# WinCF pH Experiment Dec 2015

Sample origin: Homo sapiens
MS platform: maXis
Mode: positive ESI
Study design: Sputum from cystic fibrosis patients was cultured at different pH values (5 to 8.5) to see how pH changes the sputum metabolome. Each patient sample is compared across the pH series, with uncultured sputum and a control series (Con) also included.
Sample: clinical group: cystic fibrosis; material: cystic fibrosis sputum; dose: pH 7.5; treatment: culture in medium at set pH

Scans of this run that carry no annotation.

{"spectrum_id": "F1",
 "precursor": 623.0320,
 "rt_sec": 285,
 "mz_values": [120.0617, 120.9651, 132.1050, 136.0641, 167.1476, 171.0769, 213.1134, 245.1315, 245.9507, 302.1996, 308.1693, 319.9424, 360.8369, 369.0472, 449.2643, 477.9780, 585.8959, 623.0296],
 "intensity_values": [40, 38, 38, 71, 42, 40, 35, 45, 36, 44, 55, 36, 36, 36, 41, 47, 41, 100]}

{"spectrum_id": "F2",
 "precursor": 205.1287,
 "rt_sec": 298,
 "mz_values": [90.0515, 97.9949, 102.0340, 122.0829, 122.8572, 125.0397, 128.0471, 130.0424, 133.0917, 137.0213, 151.0404, 152.0482, 153.0457, 170.0567, 171.0517, 179.0605, 180.0586, 188.0870],
 "intensity_values": [14, 10, 17, 14, 12, 12, 23, 11, 12, 10, 10, 56, 12, 10, 30, 100, 19, 14]}

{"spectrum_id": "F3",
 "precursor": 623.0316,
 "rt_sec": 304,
 "mz_values": [102.0543, 163.1396, 183.1444, 185.1595, 194.1161, 231.0659, 268.9916, 269.2884, 276.1198, 282.2781, 339.2857, 344.0664, 399.2101, 429.0570, 433.1722, 484.3187, 558.0196, 623.0353],
 "intensity_values": [32, 38, 44, 34, 33, 39, 37, 35, 33, 43, 35, 41, 38, 35, 34, 40, 41, 100]}

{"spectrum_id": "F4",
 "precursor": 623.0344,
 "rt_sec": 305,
 "mz_values": [120.0806, 125.1327, 129.0974, 136.0758, 140.1406, 207.0571, 256.8944, 282.2714, 284.9866, 299.0598, 342.1700, 359.9956, 381.2490, 444.2393, 510.2679, 540.0077, 598.8583, 623.0333],
 "intensity_values": [48, 52, 45, 46, 46, 51, 45, 51, 53, 43, 48, 44, 48, 46, 42, 78, 60, 100]}

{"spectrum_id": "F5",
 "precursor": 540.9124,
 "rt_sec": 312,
 "mz_values": [152.9989, 200.9555, 202.9507, 210.0664, 210.1176, 274.0256, 337.2089, 352.9479, 353.9454, 354.9443, 355.9537, 379.0311, 380.0414, 381.0306, 382.0270, 434.3188, 538.9214, 540.9143],
 "intensity_values": [20, 28, 15, 42, 12, 18, 13, 81, 23, 100, 30, 33, 28, 45, 21, 13, 17, 51]}

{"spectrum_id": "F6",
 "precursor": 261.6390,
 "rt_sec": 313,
 "mz_values": [95.0847, 97.1054, 97.9928, 109.0668, 132.9540, 133.0618, 137.1003, 144.0408, 147.0312, 149.0168, 159.0683, 172.0713, 175.0808, 198.1415, 199.0268, 213.9790, 244.1272, 245.1532],
 "intensity_values": [40, 43, 51, 40, 45, 41, 46, 42, 50, 45, 100, 54, 51, 53, 43, 43, 48, 43]}

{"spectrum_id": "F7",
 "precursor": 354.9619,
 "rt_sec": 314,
 "mz_values": [80.9667, 105.0334, 114.0912, 120.0196, 132.9884, 134.1072, 138.0276, 140.9984, 146.0206, 165.0633, 168.9948, 169.9974, 170.9871, 195.0171, 195.0781, 225.0496, 254.0948, 331.2268],
 "intensity_values": [9, 72, 9, 64, 9, 9, 10, 14, 9, 9, 100, 9, 11, 10, 43, 10, 9, 11]}

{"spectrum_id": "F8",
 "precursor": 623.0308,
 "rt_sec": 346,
 "mz_values": [118.0834, 143.1166, 165.1106, 311.2795, 342.2947, 353.2642, 361.2751, 394.1813, 396.2917, 426.1298, 468.9162, 483.4218, 497.2880, 499.1561, 499.9025, 522.7730, 587.1141, 623.0316],
 "intensity_values": [35, 32, 36, 36, 34, 35, 41, 35, 49, 34, 31, 33, 30, 34, 43, 33, 38, 100]}

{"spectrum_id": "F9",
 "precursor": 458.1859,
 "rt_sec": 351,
 "mz_values": [113.0573, 119.0899, 129.1039, 178.1345, 220.1143, 221.0857, 240.1489, 272.1301, 319.1922, 320.1933, 321.1879, 321.2260, 337.0587, 337.2036, 338.2046, 350.2364, 355.2106, 356.2189],
 "intensity_values": [6, 9, 6, 6, 6, 6, 6, 6, 47, 15, 6, 6, 6, 100, 29, 6, 31, 8]}

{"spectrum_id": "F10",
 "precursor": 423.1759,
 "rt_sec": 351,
 "mz_values": [94.0658, 138.1285, 142.9374, 144.9374, 164.1132, 165.0900, 203.1394, 205.0137, 235.0927, 250.2464, 283.1198, 285.2344, 291.1503, 293.1857, 296.1169, 296.2708, 341.2285, 354.2546],
 "intensity_values": [13, 16, 100, 14, 14, 17, 16, 13, 18, 13, 13, 14, 14, 12, 20, 12, 13, 13]}

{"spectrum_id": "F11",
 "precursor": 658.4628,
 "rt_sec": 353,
 "mz_values": [138.0514, 149.1332, 155.1105, 161.1320, 164.9189, 193.1199, 244.2593, 245.2637, 298.8598, 299.1658, 338.1911, 363.2383, 365.1808, 428.3193, 437.1763, 461.0880, 523.0815, 584.3229],
 "intensity_values": [12, 13, 13, 14, 15, 12, 100, 34, 13, 16, 12, 12, 12, 12, 13, 14, 12, 12]}

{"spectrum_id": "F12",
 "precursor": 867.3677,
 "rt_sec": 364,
 "mz_values": [184.0714, 313.2889, 437.1994, 438.1971, 450.9403, 452.2397, 453.1660, 453.8784, 454.1653, 454.2867, 455.1666, 456.1689, 456.9997, 475.1267, 507.1288, 575.1765, 713.9910, 743.0661],
 "intensity_values": [3, 3, 4, 4, 3, 3, 100, 6, 22, 4, 12, 5, 3, 3, 3, 3, 3, 4]}

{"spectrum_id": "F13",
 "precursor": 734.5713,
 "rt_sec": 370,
 "mz_values": [103.0409, 104.1030, 119.0857, 120.0779, 125.0015, 184.0720, 204.0871, 235.1662, 245.2062, 303.2685, 318.2979, 339.2416, 340.2676, 437.1933, 438.1906, 637.1735, 651.8595, 734.5780],
 "intensity_values": [12, 9, 9, 13, 13, 100, 9, 11, 11, 11, 16, 9, 11, 100, 30, 10, 11, 19]}

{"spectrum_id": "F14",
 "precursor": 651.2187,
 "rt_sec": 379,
 "mz_values": [109.0978, 117.0379, 136.0639, 149.1332, 263.0060, 283.0562, 335.2188, 337.1035, 338.1095, 339.1100, 399.8728, 417.2383, 437.1911, 438.1970, 445.0139, 453.2248, 509.4652, 560.2559],
 "intensity_values": [10, 10, 10, 10, 9, 11, 23, 100, 26, 10, 10, 9, 13, 14, 9, 9, 15, 9]}

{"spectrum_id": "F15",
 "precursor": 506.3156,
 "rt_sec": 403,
 "mz_values": [104.1083, 176.9918, 184.0717, 187.9178, 195.0008, 210.0771, 212.0869, 236.0983, 295.2196, 313.2762, 361.6793, 363.2105, 367.3141, 409.3258, 462.2733, 478.3271, 492.2871, 506.3137],
 "intensity_values": [47, 33, 43, 28, 53, 77, 45, 31, 33, 45, 29, 33, 31, 29, 44, 30, 38, 100]}

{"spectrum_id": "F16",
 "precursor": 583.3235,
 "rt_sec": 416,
 "mz_values": [98.9851, 109.0994, 153.0896, 155.0103, 173.0231, 239.1245, 242.2816, 243.2790, 267.2620, 270.3233, 286.3087, 287.3127, 291.1880, 314.3059, 316.1633, 342.3110, 355.2114, 429.3285],
 "intensity_values": [14, 23, 14, 100, 17, 13, 63, 21, 21, 15, 91, 21, 13, 23, 18, 13, 14, 19]}

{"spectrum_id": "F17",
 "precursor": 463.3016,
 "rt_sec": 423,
 "mz_values": [129.0702, 129.1357, 166.1263, 182.0563, 184.0697, 186.0842, 207.0827, 238.2031, 241.1700, 254.2514, 273.2170, 290.6794, 294.3152, 309.1298, 310.2970, 331.2124, 461.3248, 463.3033],
 "intensity_values": [11, 11, 13, 12, 16, 10, 11, 11, 10, 11, 14, 11, 23, 14, 11, 11, 11, 100]}

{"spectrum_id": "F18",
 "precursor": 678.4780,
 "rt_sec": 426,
 "mz_values": [121.0598, 133.0841, 134.0895, 138.0513, 165.0903, 177.1090, 184.0701, 209.1190, 221.1269, 247.2041, 265.1639, 273.2198, 289.2502, 291.2301, 292.2292, 335.2538, 341.2099, 678.4797],
 "intensity_values": [20, 100, 29, 14, 21, 84, 50, 19, 14, 23, 19, 22, 19, 71, 18, 26, 16, 23]}

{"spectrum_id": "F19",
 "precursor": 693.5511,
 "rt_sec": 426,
 "mz_values": [104.1126, 153.1336, 177.1117, 184.0706, 276.1554, 313.2743, 327.3087, 364.2710, 365.2024, 413.2641, 419.1754, 488.2836, 550.4458, 550.5214, 551.5189, 552.5323, 553.5364, 554.5408],
 "intensity_values": [8, 7, 7, 28, 7, 10, 7, 10, 7, 8, 10, 7, 10, 35, 25, 100, 39, 8]}

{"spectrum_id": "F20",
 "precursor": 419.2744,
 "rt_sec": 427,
 "mz_values": [49.0372, 102.0621, 111.0792, 124.9991, 129.0542, 135.0456, 165.0849, 177.0895, 181.0246, 181.1319, 184.0699, 195.0724, 215.1436, 293.1307, 301.1360, 339.2228, 371.2459, 419.2744],
 "intensity_values": [16, 12, 12, 13, 12, 13, 14, 14, 12, 15, 17, 12, 12, 14, 14, 23, 14, 100]}

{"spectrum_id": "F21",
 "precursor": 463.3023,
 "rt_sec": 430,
 "mz_values": [107.0745, 127.1238, 156.0725, 157.0824, 162.9453, 186.0934, 210.2266, 219.0978, 223.0764, 232.1301, 294.3094, 295.3167, 299.0694, 312.3205, 378.2111, 384.3047, 392.2873, 463.3013],
 "intensity_values": [4, 3, 6, 4, 3, 3, 4, 3, 6, 3, 12, 3, 3, 6, 3, 3, 4, 100]}

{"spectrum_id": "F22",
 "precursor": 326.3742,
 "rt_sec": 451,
 "mz_values": [93.0603, 95.0924, 109.0605, 119.0844, 120.0900, 131.0882, 149.1333, 158.0658, 165.1693, 186.2196, 189.1130, 272.1566, 286.3036, 307.1475, 308.2913, 310.3533, 322.9969, 326.3720],
 "intensity_values": [22, 16, 15, 87, 17, 15, 18, 20, 19, 41, 14, 15, 15, 15, 22, 15, 16, 100]}

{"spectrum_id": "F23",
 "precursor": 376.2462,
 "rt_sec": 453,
 "mz_values": [95.0867, 120.0443, 123.1173, 134.0919, 135.0759, 135.1151, 138.1147, 143.0841, 147.1188, 149.1077, 164.1058, 177.0487, 264.2686, 347.3374, 355.2160, 359.3424, 360.3426, 376.2466],
 "intensity_values": [60, 50, 58, 52, 51, 50, 53, 72, 92, 100, 75, 54, 52, 53, 53, 79, 51, 68]}

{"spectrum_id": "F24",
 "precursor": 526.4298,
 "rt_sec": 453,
 "mz_values": [114.1147, 133.0834, 134.0889, 177.1084, 184.0718, 195.0922, 209.1189, 222.1278, 223.0977, 258.3015, 270.3058, 273.1777, 274.0788, 307.1897, 328.2106, 333.1256, 339.2773, 341.3044],
 "intensity_values": [20, 100, 16, 30, 80, 17, 18, 18, 24, 19, 31, 15, 17, 16, 16, 16, 16, 16]}

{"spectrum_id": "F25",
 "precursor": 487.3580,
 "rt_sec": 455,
 "mz_values": [99.0425, 184.0722, 215.0739, 217.0319, 222.1247, 225.0692, 226.1873, 228.0298, 265.1223, 269.2393, 271.2785, 274.2432, 285.1935, 286.3224, 291.6971, 325.3487, 485.3760, 487.3589],
 "intensity_values": [7, 16, 7, 8, 7, 10, 8, 7, 7, 8, 7, 7, 10, 9, 8, 7, 7, 100]}

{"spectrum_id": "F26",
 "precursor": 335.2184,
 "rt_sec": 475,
 "mz_values": [93.0719, 103.0557, 118.0641, 121.0987, 125.0016, 133.0986, 152.1102, 172.0848, 183.0395, 196.0860, 209.0958, 224.0966, 224.1259, 225.1305, 231.1566, 293.2953, 305.2279, 313.2071],
 "intensity_values": [8, 7, 6, 7, 9, 6, 6, 7, 6, 6, 6, 8, 100, 27, 6, 6, 8, 6]}

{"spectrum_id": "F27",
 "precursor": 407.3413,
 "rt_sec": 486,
 "mz_values": [104.1028, 107.0872, 124.9982, 135.1199, 137.0562, 174.9785, 175.1521, 184.0708, 184.1196, 194.1175, 264.2671, 265.2685, 316.2713, 319.2037, 333.2637, 390.3909, 391.2193, 407.3400],
 "intensity_values": [3, 5, 6, 3, 3, 3, 4, 25, 4, 3, 4, 3, 4, 3, 5, 5, 3, 100]}

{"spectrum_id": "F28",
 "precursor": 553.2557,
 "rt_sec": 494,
 "mz_values": [92.0678, 105.0684, 119.0829, 120.0901, 131.0789, 139.1118, 167.0012, 184.0768, 190.1236, 253.0472, 286.3081, 303.2443, 313.3490, 314.2011, 391.1994, 409.3696, 550.3351, 553.2559],
 "intensity_values": [10, 11, 11, 25, 11, 11, 12, 11, 10, 10, 14, 11, 10, 10, 11, 25, 16, 100]}

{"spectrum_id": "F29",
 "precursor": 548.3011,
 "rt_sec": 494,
 "mz_values": [86.0193, 117.0790, 118.0749, 119.0854, 120.0874, 133.0643, 155.0076, 159.1399, 184.0710, 225.0726, 263.1236, 374.3728, 376.2929, 381.2179, 409.3635, 410.3771, 417.3528, 489.3265],
 "intensity_values": [6, 6, 7, 100, 19, 21, 10, 6, 7, 6, 18, 8, 6, 6, 16, 7, 7, 10]}

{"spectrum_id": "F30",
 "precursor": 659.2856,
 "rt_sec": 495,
 "mz_values": [121.0723, 127.0702, 157.1001, 179.1577, 194.0052, 261.1687, 264.2627, 267.1193, 282.2711, 301.1396, 305.1442, 323.1806, 333.1689, 335.2101, 358.1494, 520.5062, 583.2460, 659.2844],
 "intensity_values": [18, 15, 17, 19, 15, 14, 38, 69, 16, 17, 15, 27, 23, 23, 15, 45, 17, 100]}

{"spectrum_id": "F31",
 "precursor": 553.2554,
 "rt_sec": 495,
 "mz_values": [117.0876, 119.0879, 133.0631, 166.0981, 167.1064, 206.0826, 286.3083, 289.6837, 307.2557, 331.2102, 335.3241, 378.2116, 404.1820, 410.3849, 419.1819, 420.1839, 422.2647, 553.2530],
 "intensity_values": [7, 9, 8, 8, 7, 7, 8, 8, 7, 11, 9, 7, 7, 7, 8, 7, 7, 100]}

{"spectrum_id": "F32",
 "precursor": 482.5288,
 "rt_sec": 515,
 "mz_values": [112.1231, 145.0734, 151.0770, 179.1152, 181.0707, 189.1189, 197.1998, 199.0509, 209.1217, 253.2654, 254.2816, 258.2780, 367.2738, 421.3341, 464.5134, 465.5214, 480.4142, 482.5277],
 "intensity_values": [12, 10, 14, 12, 15, 10, 13, 16, 14, 11, 59, 21, 12, 12, 18, 16, 15, 100]}

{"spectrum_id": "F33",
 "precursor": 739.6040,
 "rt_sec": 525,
 "mz_values": [122.8705, 146.9799, 184.0716, 185.0742, 186.0786, 187.0787, 264.2699, 286.3060, 381.2977, 382.2992, 399.2241, 412.2677, 599.4969, 601.5274, 603.5217, 682.4902, 684.5173, 736.5721],
 "intensity_values": [4, 3, 100, 16, 17, 4, 5, 6, 49, 15, 3, 3, 4, 3, 3, 7, 4, 4]}

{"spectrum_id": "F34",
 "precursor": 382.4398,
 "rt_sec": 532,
 "mz_values": [94.0332, 105.0690, 109.0669, 120.0814, 133.0979, 135.1204, 143.0616, 144.0695, 145.1018, 159.1158, 161.1353, 174.0514, 175.0415, 184.0693, 200.1526, 344.1992, 367.3374, 382.4384],
 "intensity_values": [13, 16, 10, 11, 15, 13, 9, 16, 14, 13, 10, 11, 10, 16, 9, 9, 9, 100]}

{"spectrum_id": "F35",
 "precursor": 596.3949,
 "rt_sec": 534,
 "mz_values": [104.1048, 126.1019, 155.0102, 173.0200, 180.1757, 211.0841, 267.1136, 272.2028, 286.3097, 291.1407, 311.2552, 312.3214, 314.2823, 411.3825, 412.3862, 424.3797, 516.4159, 594.4034],
 "intensity_values": [13, 14, 30, 20, 12, 12, 11, 12, 17, 11, 10, 32, 11, 100, 28, 11, 11, 12]}

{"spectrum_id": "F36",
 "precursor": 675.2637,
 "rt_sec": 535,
 "mz_values": [123.0445, 123.1129, 133.1054, 149.0217, 164.0905, 184.0719, 185.0732, 255.2115, 261.0764, 264.2620, 290.0797, 313.2663, 366.1544, 407.1399, 408.1488, 465.5345, 673.3412, 675.2632],
 "intensity_values": [17, 15, 16, 15, 16, 100, 29, 25, 15, 15, 20, 23, 15, 46, 20, 16, 19, 95]}

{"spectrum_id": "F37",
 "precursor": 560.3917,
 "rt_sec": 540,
 "mz_values": [177.0884, 179.0689, 197.0799, 236.1232, 239.0937, 241.0714, 244.2672, 254.1426, 268.2552, 388.2461, 446.2453, 448.2655, 449.2900, 451.2251, 500.3700, 501.3564, 558.3716, 560.3933],
 "intensity_values": [20, 22, 52, 30, 20, 21, 26, 18, 16, 21, 32, 25, 21, 19, 40, 24, 32, 100]}

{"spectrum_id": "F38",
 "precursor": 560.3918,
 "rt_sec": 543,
 "mz_values": [197.0774, 236.1283, 239.0867, 254.2480, 287.1656, 305.1680, 388.2287, 388.2533, 391.2111, 448.2651, 449.2646, 451.2296, 500.3699, 501.3684, 503.3451, 557.4270, 558.3796, 560.3906],
 "intensity_values": [46, 22, 13, 23, 12, 15, 12, 24, 18, 20, 14, 13, 29, 14, 13, 15, 28, 100]}

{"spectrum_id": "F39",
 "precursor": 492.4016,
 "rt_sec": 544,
 "mz_values": [138.1382, 235.0934, 236.1248, 254.2434, 266.2795, 280.3178, 296.1348, 312.3261, 361.1924, 361.2324, 361.2757, 362.2009, 417.2599, 431.3044, 473.4973, 475.2447, 478.5179, 492.4014],
 "intensity_values": [13, 11, 10, 16, 15, 10, 10, 15, 21, 12, 12, 26, 28, 18, 10, 12, 10, 100]}

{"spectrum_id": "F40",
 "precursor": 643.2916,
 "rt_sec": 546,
 "mz_values": [133.0824, 184.0728, 207.1428, 239.0906, 262.1368, 280.1520, 281.1411, 302.1366, 321.1563, 338.2061, 361.2466, 363.2789, 375.1617, 472.2712, 477.3092, 478.3183, 585.3939, 643.2936],
 "intensity_values": [15, 20, 16, 15, 18, 43, 22, 37, 20, 14, 14, 18, 16, 18, 20, 15, 15, 100]}

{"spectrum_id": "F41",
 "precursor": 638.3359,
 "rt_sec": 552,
 "mz_values": [184.0730, 241.1965, 252.1248, 271.2043, 278.1377, 279.1135, 317.1905, 320.3270, 329.2448, 335.1750, 453.1176, 465.3330, 509.1826, 510.1862, 511.1859, 565.2465, 566.2500, 621.3065],
 "intensity_values": [18, 17, 20, 41, 25, 24, 17, 18, 30, 68, 30, 20, 100, 42, 18, 72, 33, 61]}

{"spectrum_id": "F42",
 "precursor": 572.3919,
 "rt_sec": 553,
 "mz_values": [149.0589, 181.0479, 202.1217, 220.1303, 235.0592, 241.0836, 248.1271, 266.1394, 267.1340, 268.1477, 285.2777, 288.1235, 313.2751, 400.2378, 460.2701, 461.2731, 512.3710, 572.3898],
 "intensity_values": [8, 11, 9, 12, 10, 7, 37, 26, 9, 8, 8, 11, 8, 15, 17, 8, 13, 100]}

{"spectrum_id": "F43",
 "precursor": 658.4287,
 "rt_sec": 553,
 "mz_values": [95.0906, 97.1074, 124.0890, 127.0393, 129.0567, 228.1559, 279.0860, 286.3099, 287.3114, 292.1531, 297.0957, 299.2646, 311.2622, 547.3427, 588.1553, 598.4028, 599.4359, 658.4282],
 "intensity_values": [17, 16, 26, 32, 16, 16, 19, 33, 16, 37, 33, 19, 25, 20, 16, 20, 18, 100]}

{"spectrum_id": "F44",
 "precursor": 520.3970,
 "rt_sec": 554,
 "mz_values": [132.1062, 133.0848, 161.1297, 171.1368, 174.1296, 209.1792, 227.7807, 231.8703, 254.2471, 255.2489, 268.2617, 282.2768, 305.9957, 361.1963, 405.3061, 517.3604, 518.3962, 520.3962],
 "intensity_values": [10, 9, 9, 9, 9, 11, 9, 10, 100, 34, 10, 8, 9, 10, 9, 12, 12, 78]}

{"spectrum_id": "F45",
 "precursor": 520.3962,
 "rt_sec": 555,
 "mz_values": [149.0233, 151.1087, 166.0827, 221.2308, 238.2583, 239.2412, 254.2458, 255.2488, 267.1538, 268.1541, 321.3145, 361.1868, 383.3320, 400.3265, 403.4230, 405.2859, 418.2586, 520.3973],
 "intensity_values": [19, 9, 8, 10, 11, 9, 100, 15, 8, 10, 10, 8, 8, 9, 10, 10, 9, 59]}

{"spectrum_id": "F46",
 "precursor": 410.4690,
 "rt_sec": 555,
 "mz_values": [107.0850, 111.1254, 123.1158, 125.0011, 125.0192, 158.1833, 171.0019, 184.0703, 185.0701, 186.2158, 186.2348, 189.0159, 236.2282, 259.2415, 301.1409, 335.3459, 364.3117, 410.4709],
 "intensity_values": [8, 8, 12, 6, 7, 8, 7, 17, 11, 7, 8, 10, 6, 6, 8, 7, 7, 100]}

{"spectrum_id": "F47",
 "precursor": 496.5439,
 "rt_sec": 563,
 "mz_values": [132.1026, 135.1126, 185.0726, 227.2077, 240.2641, 244.2624, 254.2464, 254.2826, 255.2492, 258.2763, 268.2961, 273.2561, 298.2862, 478.4940, 478.5283, 493.4779, 494.5647, 496.5419],
 "intensity_values": [8, 8, 8, 9, 14, 21, 60, 17, 14, 12, 17, 8, 8, 14, 18, 8, 78, 100]}

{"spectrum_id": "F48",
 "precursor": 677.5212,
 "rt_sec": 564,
 "mz_values": [130.0946, 132.1003, 204.0839, 211.2050, 235.0958, 286.3126, 294.2741, 321.2520, 338.3351, 368.2529, 536.5016, 537.5077, 538.5186, 539.5146, 674.0568, 674.5781, 675.2598, 675.5153],
 "intensity_values": [6, 9, 12, 6, 10, 20, 9, 6, 7, 7, 100, 37, 45, 15, 9, 7, 6, 12]}

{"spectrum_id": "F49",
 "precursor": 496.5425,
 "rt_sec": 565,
 "mz_values": [119.0910, 208.1622, 212.1101, 226.2527, 244.2616, 254.2455, 254.2818, 255.2444, 268.2980, 272.2524, 272.2921, 273.2556, 282.3132, 477.4559, 478.5327, 479.5257, 494.5630, 496.5424],
 "intensity_values": [9, 7, 8, 7, 18, 42, 19, 18, 11, 9, 13, 7, 12, 7, 10, 10, 64, 100]}

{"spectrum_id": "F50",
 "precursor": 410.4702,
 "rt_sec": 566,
 "mz_values": [110.1052, 132.1014, 139.1492, 143.0609, 144.1338, 158.1864, 184.0715, 185.0782, 186.2185, 187.2290, 214.2524, 243.2892, 248.1629, 264.2664, 265.2873, 301.1361, 408.4376, 410.4710],
 "intensity_values": [2, 7, 3, 3, 2, 6, 5, 3, 3, 3, 2, 3, 2, 6, 3, 3, 2, 100]}

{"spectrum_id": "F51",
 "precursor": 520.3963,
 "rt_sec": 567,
 "mz_values": [116.0489, 146.0255, 148.0866, 169.0808, 170.0800, 171.0978, 184.0710, 242.2827, 254.2452, 254.2978, 255.2493, 267.1525, 270.3201, 283.2821, 296.3358, 518.3330, 518.5502, 520.3960],
 "intensity_values": [3, 3, 4, 3, 3, 3, 5, 4, 100, 4, 15, 7, 5, 4, 3, 3, 4, 37]}

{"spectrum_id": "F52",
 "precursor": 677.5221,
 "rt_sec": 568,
 "mz_values": [121.1030, 149.0242, 167.0314, 184.0704, 303.2984, 321.3167, 338.3396, 339.3488, 399.3887, 536.5041, 537.5023, 538.5218, 539.5283, 642.5913, 674.4446, 675.4451, 675.5179, 675.5610],
 "intensity_values": [5, 6, 5, 7, 5, 6, 18, 7, 4, 100, 34, 41, 10, 4, 5, 4, 9, 4]}

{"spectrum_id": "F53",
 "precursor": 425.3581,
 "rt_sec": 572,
 "mz_values": [96.0896, 101.0628, 105.0705, 124.0899, 125.1328, 126.0953, 172.1631, 184.0738, 187.1885, 212.0847, 242.2829, 265.2812, 273.1648, 308.3116, 339.3811, 367.1370, 393.4047, 425.3575],
 "intensity_values": [13, 16, 15, 13, 16, 12, 17, 17, 13, 19, 13, 20, 15, 17, 14, 14, 13, 100]}

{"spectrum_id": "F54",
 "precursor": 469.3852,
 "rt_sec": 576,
 "mz_values": [226.2540, 240.2450, 254.2834, 266.2849, 269.2417, 322.3441, 323.3435, 326.3062, 327.3095, 368.3464, 370.3550, 387.2777, 394.3792, 407.3842, 417.0324, 424.3779, 425.3734, 469.3848],
 "intensity_values": [7, 4, 5, 5, 6, 10, 4, 9, 7, 5, 6, 4, 6, 4, 4, 4, 7, 100]}

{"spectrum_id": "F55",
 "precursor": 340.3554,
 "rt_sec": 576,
 "mz_values": [88.0743, 95.0810, 96.0896, 97.0703, 99.0130, 105.0339, 107.0866, 109.1002, 125.1003, 128.1033, 135.1176, 145.0974, 207.1402, 284.2888, 285.2906, 297.1448, 338.3390, 340.3550],
 "intensity_values": [14, 11, 11, 13, 13, 11, 12, 13, 11, 12, 23, 11, 12, 21, 13, 12, 15, 100]}

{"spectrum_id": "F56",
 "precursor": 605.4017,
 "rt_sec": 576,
 "mz_values": [135.0437, 207.0646, 225.0750, 226.0717, 276.1588, 277.1563, 281.1351, 282.2682, 305.1540, 322.1645, 323.1641, 433.2568, 434.2914, 493.2751, 545.3900, 546.3865, 546.4162, 605.4036],
 "intensity_values": [4, 6, 28, 5, 12, 5, 6, 9, 4, 38, 7, 4, 9, 5, 8, 5, 12, 100]}

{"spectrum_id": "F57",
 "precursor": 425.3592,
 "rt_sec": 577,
 "mz_values": [113.0968, 150.0672, 153.0897, 161.0188, 163.1472, 171.1343, 175.0363, 184.0683, 188.9386, 195.1728, 212.0875, 214.2527, 228.2641, 243.8293, 310.3405, 325.3238, 382.2939, 425.3576],
 "intensity_values": [5, 5, 5, 5, 5, 5, 5, 5, 7, 5, 5, 5, 12, 5, 5, 5, 5, 100]}

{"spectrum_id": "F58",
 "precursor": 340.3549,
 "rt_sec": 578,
 "mz_values": [95.0866, 125.0014, 135.0019, 142.1242, 144.1362, 172.0351, 174.0880, 176.1477, 184.0766, 193.0732, 209.0727, 216.1182, 243.0846, 264.2618, 298.3134, 338.2772, 338.3397, 340.3554],
 "intensity_values": [19, 8, 10, 10, 9, 10, 9, 10, 19, 9, 9, 8, 8, 17, 9, 11, 13, 100]}

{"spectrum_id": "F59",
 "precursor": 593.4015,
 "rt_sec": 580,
 "mz_values": [104.1049, 165.0545, 184.0730, 195.0600, 211.0573, 213.0764, 250.1368, 264.1230, 285.1274, 479.2571, 481.2759, 531.3578, 532.3824, 533.3782, 534.3748, 591.3826, 591.4731, 593.3976],
 "intensity_values": [15, 11, 30, 16, 45, 43, 13, 13, 13, 26, 15, 11, 14, 35, 11, 63, 13, 100]}

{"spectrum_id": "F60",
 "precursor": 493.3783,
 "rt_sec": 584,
 "mz_values": [135.0021, 184.0685, 211.0699, 225.1992, 254.2800, 258.2780, 382.3699, 405.3271, 406.3265, 433.3214, 434.3217, 451.3297, 452.3341, 477.4744, 478.4637, 490.3847, 491.2983, 493.3751],
 "intensity_values": [8, 8, 8, 8, 10, 9, 9, 74, 22, 100, 30, 59, 30, 21, 15, 9, 8, 9]}

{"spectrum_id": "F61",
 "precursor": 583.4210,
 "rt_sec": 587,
 "mz_values": [161.0595, 161.1322, 179.0670, 180.0716, 189.0524, 207.0632, 208.0652, 225.0732, 226.0733, 264.1226, 281.1454, 282.2728, 319.2709, 325.2591, 424.2894, 471.3086, 521.3561, 581.4404],
 "intensity_values": [9, 10, 13, 15, 19, 34, 9, 100, 23, 16, 14, 17, 11, 9, 9, 9, 10, 15]}

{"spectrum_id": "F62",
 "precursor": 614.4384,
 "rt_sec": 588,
 "mz_values": [104.1088, 115.0829, 158.1309, 205.0993, 227.1241, 241.0753, 248.1286, 260.1706, 280.2808, 314.2985, 390.1855, 401.4212, 426.4008, 502.3044, 503.3171, 511.4178, 577.5153, 614.4375],
 "intensity_values": [9, 7, 6, 7, 6, 6, 9, 8, 7, 9, 9, 7, 7, 26, 13, 7, 8, 100]}

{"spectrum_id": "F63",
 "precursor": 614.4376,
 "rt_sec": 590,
 "mz_values": [109.0720, 118.0841, 125.0638, 132.1051, 149.1286, 155.0068, 223.0580, 248.1850, 276.2287, 286.3069, 313.3595, 314.2963, 339.2869, 502.3087, 503.3255, 551.4131, 612.6407, 614.4362],
 "intensity_values": [9, 12, 10, 8, 8, 8, 12, 8, 8, 12, 8, 8, 9, 21, 8, 8, 8, 100]}

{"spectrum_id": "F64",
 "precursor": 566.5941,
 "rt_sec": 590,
 "mz_values": [113.1315, 132.0960, 149.0242, 226.9564, 254.2788, 255.1354, 268.3073, 282.2769, 282.3106, 286.3116, 425.3997, 450.4325, 506.5684, 520.5779, 521.5790, 546.5829, 548.5815, 549.5754],
 "intensity_values": [32, 32, 35, 33, 49, 40, 33, 50, 99, 41, 74, 37, 39, 96, 100, 60, 48, 38]}

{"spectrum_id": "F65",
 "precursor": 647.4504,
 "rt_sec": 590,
 "mz_values": [124.0875, 163.0735, 247.2464, 252.2677, 264.2666, 265.2744, 280.2776, 282.2803, 284.2990, 335.2092, 393.2112, 424.1994, 482.5527, 507.4292, 607.9997, 630.6152, 645.4774, 647.4500],
 "intensity_values": [7, 8, 7, 15, 100, 13, 7, 27, 7, 11, 8, 7, 8, 9, 8, 7, 9, 64]}

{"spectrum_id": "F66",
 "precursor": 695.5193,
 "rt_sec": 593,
 "mz_values": [115.1148, 184.0718, 224.1646, 228.1334, 233.0794, 236.9772, 267.7602, 274.1430, 302.1353, 303.1367, 320.1476, 321.1501, 359.2197, 376.2129, 377.2031, 394.2281, 551.5106, 650.5552],
 "intensity_values": [5, 24, 5, 8, 6, 5, 5, 12, 22, 5, 100, 23, 5, 14, 5, 8, 13, 5]}

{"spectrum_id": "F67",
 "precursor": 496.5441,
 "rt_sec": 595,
 "mz_values": [109.0628, 120.9608, 135.0458, 153.1044, 159.0070, 160.0767, 180.1409, 181.0475, 182.0564, 233.0954, 254.2842, 255.2826, 286.3069, 384.2202, 396.3806, 478.5322, 494.5626, 496.5439],
 "intensity_values": [11, 8, 8, 9, 8, 8, 8, 40, 8, 9, 12, 11, 10, 9, 9, 16, 62, 100]}

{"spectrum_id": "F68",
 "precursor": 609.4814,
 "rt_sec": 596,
 "mz_values": [111.1150, 199.1419, 202.1160, 204.1363, 205.1386, 248.1226, 276.1205, 277.1257, 283.2653, 294.1308, 322.1936, 339.2897, 350.1945, 388.3343, 425.3994, 426.3912, 506.5518, 607.6909],
 "intensity_values": [8, 9, 15, 56, 16, 9, 100, 17, 11, 23, 11, 11, 9, 13, 16, 9, 8, 9]}

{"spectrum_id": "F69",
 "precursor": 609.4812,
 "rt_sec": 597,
 "mz_values": [174.1267, 177.1258, 202.1226, 204.1361, 205.1381, 220.1322, 248.1283, 250.1380, 270.2905, 276.1219, 277.1263, 278.1263, 294.1302, 313.2828, 314.2784, 322.1936, 351.2977, 508.5567],
 "intensity_values": [13, 10, 14, 46, 13, 8, 9, 7, 6, 100, 13, 10, 12, 7, 7, 11, 9, 11]}

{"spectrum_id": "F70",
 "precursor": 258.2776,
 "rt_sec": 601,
 "mz_values": [93.0585, 118.0620, 130.0674, 146.0624, 147.0674, 158.0711, 167.0656, 175.0615, 176.0670, 177.0726, 177.1494, 185.0731, 188.0699, 189.0781, 190.0853, 199.1084, 200.1038, 217.1256],
 "intensity_values": [6, 6, 10, 6, 14, 6, 5, 100, 14, 6, 6, 6, 16, 9, 6, 6, 16, 6]}

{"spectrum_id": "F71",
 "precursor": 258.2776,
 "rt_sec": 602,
 "mz_values": [104.0501, 129.0726, 134.0982, 137.0795, 146.0556, 147.0643, 148.0770, 158.0567, 160.0743, 175.0614, 176.0666, 184.0738, 186.0517, 186.0995, 188.0697, 189.1410, 190.0771, 202.0903],
 "intensity_values": [4, 4, 4, 5, 8, 12, 4, 5, 8, 100, 6, 6, 4, 4, 10, 5, 5, 5]}

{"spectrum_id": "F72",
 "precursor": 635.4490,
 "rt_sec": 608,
 "mz_values": [125.0803, 130.1562, 161.1326, 197.2337, 199.1003, 282.2810, 309.2740, 320.2244, 337.2682, 409.1743, 521.2970, 522.3050, 527.2886, 623.6191, 632.6047, 633.4354, 633.6172, 635.4492],
 "intensity_values": [13, 13, 10, 10, 10, 10, 10, 10, 17, 10, 20, 10, 11, 11, 33, 82, 28, 100]}

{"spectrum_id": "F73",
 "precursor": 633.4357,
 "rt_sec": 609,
 "mz_values": [107.0689, 110.0702, 124.0883, 125.0721, 241.0668, 242.0701, 264.2653, 265.2787, 296.2347, 337.2747, 353.1535, 495.4427, 521.3107, 522.3124, 523.3287, 630.9987, 631.4771, 633.4361],
 "intensity_values": [13, 9, 25, 10, 10, 13, 21, 10, 10, 15, 10, 9, 23, 9, 16, 10, 9, 100]}

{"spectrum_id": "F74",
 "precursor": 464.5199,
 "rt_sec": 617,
 "mz_values": [97.1017, 184.2020, 198.2171, 199.2123, 212.2354, 214.2442, 226.2475, 268.2874, 270.3140, 282.2833, 359.7509, 374.1178, 407.4394, 435.4566, 436.4679, 450.4669, 452.1984, 464.5184],
 "intensity_values": [9, 13, 14, 10, 10, 10, 9, 10, 13, 10, 9, 9, 9, 13, 14, 10, 10, 100]}
